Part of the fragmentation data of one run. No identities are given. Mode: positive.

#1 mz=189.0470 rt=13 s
118.0459 65
119.0301 277
129.0144 64
129.0544 48
137.0407 164
147.0251 999
148.0260 57
161.0520 189
165.0357 249
179.0623 121

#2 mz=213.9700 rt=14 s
61.0401 117
83.0217 280
88.0757 85
98.9866 150
116.9969 176
128.9646 69
135.0078 229
135.9679 43
152.9328 265
152.9740 226
152.9938 43
159.0193 115
170.9433 999
170.9835 202
171.9446 318
177.0296 225
189.9545 131
191.9830 75

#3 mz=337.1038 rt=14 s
61.0402 57
62.0137 38
65.9768 53
70.0946 46
83.9098 49
87.9575 40
101.0601 40
224.9020 161
254.0332 101
295.9042 54
337.1044 999

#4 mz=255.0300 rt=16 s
83.0217 65
98.9865 288
116.9971 321
134.9631 140
135.0077 312
152.9738 649
153.0181 41
159.0189 482
170.9844 469
177.0295 999
194.9956 424
195.0400 106
213.0062 200

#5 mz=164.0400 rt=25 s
56.9652 94
69.0338 46
84.9597 999
98.9865 155
99.0441 44
100.0756 238
101.9864 50
102.9702 259
105.0333 94
106.0367 47
116.9660 81
116.9970 274
119.9966 62
120.9807 156
135.0076 498
139.0291 112
139.9822 134
141.0250 925
144.9918 45
153.0183 59
164.0412 359

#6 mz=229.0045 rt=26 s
70.0655 42
141.9591 54
142.9432 44
157.9916 62
158.9880 999
168.9725 66
182.9987 79
184.9650 81
186.9828 173
201.0096 597

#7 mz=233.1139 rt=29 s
55.0750 53
56.0828 50
61.0401 999
83.0217 125
150.9356 137
168.9466 553
187.9991 80
191.9830 124
192.0284 74
206.0104 264

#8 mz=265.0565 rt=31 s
61.0401 47
84.9597 163
98.9865 65
101.9862 42
116.9970 69
130.0497 52
135.0076 64
144.9920 301
163.0027 999
177.9672 60
181.0132 127
205.0246 156

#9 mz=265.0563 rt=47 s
61.0401 46
84.9597 166
98.9864 65
101.9862 42
102.9702 44
116.9971 77
135.0076 65
144.9920 332
163.0026 999
177.9675 49
181.0131 142
205.0243 161

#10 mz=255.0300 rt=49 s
83.0217 59
98.9865 234
116.9971 291
134.9632 102
135.0076 264
152.9738 598
159.0189 456
170.9844 404
177.0295 999
194.9955 409
195.0398 88
213.0061 196

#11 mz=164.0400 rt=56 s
56.9653 68
69.0338 45
84.9598 999
98.9866 160
100.0758 186
102.9702 303
105.0331 104
116.9661 65
116.9971 290
117.0544 42
119.9967 61
120.9808 182
135.0076 513
139.0291 77
139.9823 145
141.0250 835
144.9920 81
153.0180 58
164.0414 337

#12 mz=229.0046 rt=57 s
157.9917 48
158.9880 999
168.9725 55
182.9995 81
184.9654 53
186.9827 199
200.0135 48
201.0096 626

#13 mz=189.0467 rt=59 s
61.0401 129
72.0809 41
97.1014 46
118.0458 85
119.0302 240
128.0706 42
130.0501 46
137.0409 147
147.0250 999
161.0519 229
165.0354 279
179.0627 120

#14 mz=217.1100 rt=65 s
57.9650 152
61.0401 999
89.9638 641
98.9865 200
101.0605 211
112.0754 163
116.9973 337
117.9591 192
131.9853 236
135.0078 737
139.0746 173
146.9939 174
149.9964 361
152.9744 315
156.9941 618
157.0856 162
170.9839 222
175.9721 614
177.0293 275
193.9825 218

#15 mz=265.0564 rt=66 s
61.0401 45
84.9598 133
98.9866 49
116.9970 63
135.0077 60
144.9921 314
163.0027 999
177.9671 54
181.0132 125
205.0245 132

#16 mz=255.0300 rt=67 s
83.0217 84
98.9865 221
116.9971 261
134.9631 105
135.0076 251
152.9738 596
159.0190 462
170.9844 414
177.0295 999
194.9956 410
195.0399 99
213.0062 185

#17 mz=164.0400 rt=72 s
56.9652 92
84.9598 999
98.9864 146
100.0757 201
101.9862 41
102.9702 233
105.0333 106
116.9661 96
116.9971 298
119.9966 55
120.0810 43
120.9808 134
135.0076 448
139.0294 77
139.9819 143
141.0250 889
144.9917 84
153.0183 51
164.0416 300

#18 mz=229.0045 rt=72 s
70.0654 47
115.9820 54
157.9921 50
158.9880 999
159.9877 41
168.9726 66
182.9991 81
186.9827 177
201.0097 561

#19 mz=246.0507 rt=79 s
61.0400 79
84.9598 217
98.9866 72
101.9864 52
102.9699 45
116.9972 89
135.0077 95
144.9921 321
163.0027 999
181.0133 121
185.9491 58
203.9153 57
205.0246 87

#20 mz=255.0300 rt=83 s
83.0218 82
98.9865 284
116.9971 284
134.9633 128
135.0077 295
152.9739 701
159.0189 450
170.9844 468
177.0296 999
194.9957 430
195.0397 120
213.0061 200

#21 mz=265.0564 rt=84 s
84.9598 163
98.9866 56
102.9702 41
116.9973 75
130.0501 51
135.0078 68
144.9921 333
163.0027 999
181.0132 129
205.0245 145

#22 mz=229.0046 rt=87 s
70.0655 43
115.9821 53
141.9592 47
157.9925 61
158.9880 999
168.9726 82
182.9994 78
184.9649 47
186.9828 215
201.0098 594

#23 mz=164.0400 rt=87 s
56.9653 73
69.0338 43
84.9598 999
98.9865 147
100.0757 207
101.9863 54
102.9703 225
105.0333 97
116.9660 72
116.9972 269
119.9969 47
120.9809 113
135.0077 403
139.0292 65
139.9821 144
141.0250 762
144.9920 59
153.0183 62
164.0414 289

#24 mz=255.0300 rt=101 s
74.9311 41
83.0217 87
98.9865 235
116.9971 242
134.9631 122
135.0076 249
152.9738 668
159.0190 452
170.9844 443
177.0295 999
194.9955 444
195.0400 97
213.0060 224

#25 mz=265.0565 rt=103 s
61.0400 46
84.9598 143
98.9865 70
101.9863 41
116.9969 65
130.0500 49
135.0076 62
144.9920 328
163.0027 999
177.9671 41
181.0131 108
205.0243 132

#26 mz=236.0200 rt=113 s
74.9313 110
83.0216 180
98.9865 356
116.9970 529
134.9632 126
135.0076 554
152.9737 827
155.9752 41
159.0191 417
170.9436 100
170.9843 553
177.0296 999
194.9961 187
195.0402 125
213.0068 127

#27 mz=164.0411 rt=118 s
56.9652 49
84.9598 427
98.9865 61
100.0756 195
102.9703 96
105.0334 119
116.9661 69
116.9970 98
135.0076 155
139.0292 96
139.9821 146
141.0251 999
164.0414 386

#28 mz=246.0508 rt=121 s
84.9597 201
98.9865 87
101.9862 44
102.9701 44
116.9971 96
135.0077 94
144.9921 260
163.0027 999
181.0132 114
205.0243 64

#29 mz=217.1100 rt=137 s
89.9637 522
90.9799 62
92.9002 69
98.9865 57
116.9970 131
131.9855 174
132.9588 126
132.9692 61
135.0078 143
135.9261 282
149.9964 289
151.9391 421
152.9400 69
152.9739 229
153.9370 999
170.9845 84
171.9479 78
175.9746 83
176.9530 57
176.9719 71
193.0016 73
194.9952 202

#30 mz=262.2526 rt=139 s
71.9365 19
73.9242 18
89.9635 46
129.0660 24
131.9853 42
132.9692 144
149.9961 143
150.9802 31
160.9645 159
174.9910 178
175.9753 45
178.1589 127
178.9752 175
193.0017 371
220.9943 32
262.2529 999

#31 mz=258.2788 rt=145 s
52.1049 39
58.0656 433
76.1586 50
116.5315 41
134.6185 52
184.0522 107
224.4507 62
258.2791 999

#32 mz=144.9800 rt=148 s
62.9294 167
98.0964 103
99.0440 49
103.9555 98
121.9661 999
144.9821 68

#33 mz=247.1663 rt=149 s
61.0401 48
90.9477 59
91.0541 41
109.9547 50
124.0869 999
134.9861 51
135.9574 54
138.9808 295
177.9672 58
182.9706 372

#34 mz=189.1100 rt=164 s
148.0872 999
149.0819 261
162.1037 326
172.0863 565

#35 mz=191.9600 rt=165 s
128.1071 43
150.1023 48
150.9357 401
168.9463 999
186.9572 82
191.9619 101

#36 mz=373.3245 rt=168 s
65.0122 49
68.0874 59
78.0371 229
79.0210 95
93.0367 56
95.0159 129
107.0522 62
131.0884 69
373.3248 999

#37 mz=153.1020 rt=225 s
59.0610 161
88.0047 190
89.9418 142
95.0602 206
110.0709 203
111.0662 219
111.0789 294
111.0918 359
112.0871 331
153.1021 999

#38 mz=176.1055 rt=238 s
82.0526 40
135.0788 75
136.0481 999

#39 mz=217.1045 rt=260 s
67.0940 59
80.9479 445
90.9768 101
193.9985 121
217.1045 999

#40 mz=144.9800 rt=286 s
62.9294 181
103.9554 102
121.9660 999
144.9821 73

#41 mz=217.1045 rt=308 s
68.9745 52
80.9480 722
90.9765 193
168.8320 64
172.8430 100
193.9986 99
217.1047 999

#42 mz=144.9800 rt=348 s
59.0608 55
62.9294 181
103.9555 123
121.9661 999
144.9821 47

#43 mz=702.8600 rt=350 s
90.9766 570
158.9640 602
226.9515 999
362.9249 135

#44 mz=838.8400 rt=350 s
64.9775 50
72.8797 44
73.0286 59
74.0171 41
90.9765 475
158.9640 537
176.1593 52
226.9513 999
362.9261 203
430.9106 79
527.0704 55
545.6431 57

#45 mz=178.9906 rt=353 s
58.0656 42
96.9376 43
97.0761 45
105.0335 999
113.9637 54
114.9481 52
119.0489 92
121.0760 44
126.9717 45
128.9508 44
132.9586 86
137.1073 50
137.9639 45
138.1026 47
141.9593 60
142.9667 47
155.9746 408
162.1025 67

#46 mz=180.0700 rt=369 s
56.9652 120
97.9913 41
105.0334 999
111.9683 156
113.9636 81
116.9718 210
129.9789 91
131.9742 48
135.0076 67
139.9877 84
156.9690 51

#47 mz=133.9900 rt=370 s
60.9581 88
61.0400 100
70.0041 87
77.0130 45
78.0108 51
79.0093 391
88.0145 144
89.0019 326
90.0007 999
90.0347 83
91.0004 298
98.0072 221
99.0059 679
100.0057 238
101.0112 151
102.0105 53
102.0251 53
117.9593 126
118.9595 49
119.9572 261
120.9653 49
121.9566 73

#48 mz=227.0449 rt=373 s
84.9597 415
98.9866 111
101.9862 66
102.9701 102
114.9561 56
116.9718 52
116.9971 142
117.9797 111
119.9752 42
119.9966 53
120.9809 48
132.9667 44
135.0076 160
144.9920 257
161.9695 142
162.0072 60
163.0026 999
163.9647 62
181.0130 143
186.0184 57

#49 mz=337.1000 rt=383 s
116.9745 146
117.9584 77
132.9694 372
134.9848 30
150.9805 151
159.9676 58
160.9644 523
177.9790 34
178.9749 509
225.8655 36
243.8756 140
268.8707 321
278.8988 63
286.8825 141
296.8662 22
308.8066 82
314.8166 29
314.8748 38
337.1041 999

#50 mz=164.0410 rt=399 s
56.9653 44
61.0401 52
84.9598 409
98.9866 54
100.0758 55
102.9703 120
105.0334 71
113.9639 72
116.9665 50
116.9971 105
118.9672 41
119.9750 52
120.9807 69
131.9742 46
132.9694 45
135.0077 181
139.0293 95
139.9824 124
140.0299 45
140.9722 55
141.0250 999
164.0412 336

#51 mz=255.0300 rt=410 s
98.9865 273
116.9969 355
134.9635 170
135.0078 337
141.9592 52
152.9738 688
159.0190 450
170.9431 97
170.9845 463
177.0295 999
184.9646 76
194.9955 382
195.0395 90
213.0057 203

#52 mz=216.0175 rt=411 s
72.0810 126
89.9636 971
102.9719 73
107.9740 164
113.9635 95
114.9585 105
131.9852 505
132.9694 410
145.9774 110
149.9959 999
150.9802 99
157.9638 110
163.9884 77
173.9717 94
173.9962 85
174.9915 136
175.9747 340
187.9995 108
191.9826 214
192.9825 74
193.0019 308
206.0105 88

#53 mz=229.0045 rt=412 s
83.0217 81
124.9324 48
141.9590 155
142.9432 120
143.9561 50
157.9920 40
158.9880 999
163.9402 44
168.9723 73
182.9992 87
184.9649 153
185.9491 48
186.9620 43
186.9829 196
187.9996 45
201.0097 649

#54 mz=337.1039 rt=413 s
132.9694 115
150.9803 38
160.9642 61
161.2086 24
168.9467 27
178.9751 160
224.9019 350
225.8885 29
243.8754 47
249.8970 100
251.8889 35
252.8971 184
265.9157 34
266.9228 110
267.9069 191
268.8723 37
277.8916 44
295.9022 135
309.9274 52
320.8958 41
323.4012 24
337.1042 999

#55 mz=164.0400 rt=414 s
56.9652 68
61.0400 58
84.9597 968
98.9865 129
100.0755 113
101.9861 43
102.9701 240
105.0331 82
116.9664 109
116.9971 285
119.9968 50
120.9807 152
135.0076 451
139.0294 92
139.9820 187
141.0249 999
144.9913 64
153.0183 63
164.0413 359

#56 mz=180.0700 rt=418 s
105.0334 999
132.9693 106
150.9798 71

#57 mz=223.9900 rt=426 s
61.0400 148
84.9597 284
90.9477 95
90.9801 101
98.9867 125
113.9638 145
114.0661 82
116.9970 112
131.9740 77
133.9858 93
135.0078 123
141.9589 97
144.9919 267
155.9746 388
156.9830 118
159.9687 109
163.0025 999
174.9932 76
177.9539 209
177.9704 141
181.0129 123
200.9725 243

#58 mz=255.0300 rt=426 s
74.9312 40
83.0216 71
98.9865 257
116.9970 318
134.9632 121
135.0077 273
152.9738 615
159.0189 487
170.9435 44
170.9843 435
177.0294 999
184.9651 40
194.9955 351
195.0401 95
213.0060 171

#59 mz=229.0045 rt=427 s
70.0654 43
83.0215 60
115.9821 41
141.9593 90
142.9431 51
151.0387 40
157.9915 59
158.9880 999
168.9724 72
182.9989 86
184.9647 105
185.9496 59
186.9828 155
201.0096 594

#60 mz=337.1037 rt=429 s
61.0401 104
132.9697 80
160.9645 63
178.9752 109
224.9018 389
225.8848 67
249.8971 82
251.8882 80
252.8963 98
253.8804 76
253.9076 52
266.9220 71
267.9083 93
277.8935 85
328.1037 68
337.1044 999

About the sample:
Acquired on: Q Exactive
Sample: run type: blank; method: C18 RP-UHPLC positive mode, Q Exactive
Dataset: SEED Grants - - Urine
Tags: GNPS, Urine, SEED Grants, Metabolomics
